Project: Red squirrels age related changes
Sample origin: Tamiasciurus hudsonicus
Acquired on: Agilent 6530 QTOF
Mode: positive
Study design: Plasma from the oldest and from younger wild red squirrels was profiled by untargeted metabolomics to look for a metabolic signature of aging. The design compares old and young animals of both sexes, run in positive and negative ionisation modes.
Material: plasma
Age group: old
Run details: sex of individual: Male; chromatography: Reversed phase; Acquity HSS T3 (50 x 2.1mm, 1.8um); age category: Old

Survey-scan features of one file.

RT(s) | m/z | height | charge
1394 | 924.732 | 3.3e3 | -
1394 | 939.743 | 3.1e3 | -
1394 | 334.307 | 3.1e3 | -
1394 | 809.638 | 3.0e3 | -
1394 | 895.705 | 2.9e3 | -
1394 | 862.568 | 2.9e3 | -
1394 | 824.560 | 2.9e3 | -
1395 | 585.385 | 1.3e4 | 1
1395 | 796.548 | 9.1e3 | 1
1395 | 182.630 | 8.1e3 | 2
1395 | 495.307 | 6.5e3 | -
1395 | 399.255 | 5.7e3 | -
1395 | 434.212 | 5.1e3 | -
1395 | 479.372 | 3.2e3 | -
1395 | 672.479 | 3.0e3 | -
1395 | 814.561 | 8.5e3 | 1
1396 | 774.567 | 7.7e3 | 1
1396 | 583.369 | 5.9e3 | -
1396 | 705.564 | 4.7e3 | -
1396 | 923.727 | 4.5e3 | -
1396 | 569.387 | 7.5e3 | 1
1396 | 875.711 | 3.2e3 | -
1397 | 883.755 | 3.9e3 | -
1397 | 671.563 | 3.4e3 | -
1397 | 671.553 | 3.0e3 | -
1398 | 675.677 | 9.4e3 | 1
1398 | 585.272 | 4.7e3 | -
1398 | 607.255 | 4.3e3 | 1
1398 | 584.260 | 4.0e3 | -
1398 | 188.649 | 3.9e3 | -
1398 | 851.699 | 2.9e3 | 1
1398 | 538.388 | 8.1e3 | 1
1398 | 433.273 | 7.5e3 | 1
1398 | 583.258 | 6.3e3 | -
1398 | 383.400 | 4.2e3 | -
1398 | 560.376 | 2.9e3 | -
1399 | 408.245 | 1.2e4 | 1
1399 | 349.244 | 1.0e4 | 1
1399 | 309.695 | 8.0e3 | 2
1399 | 611.430 | 7.6e3 | 1
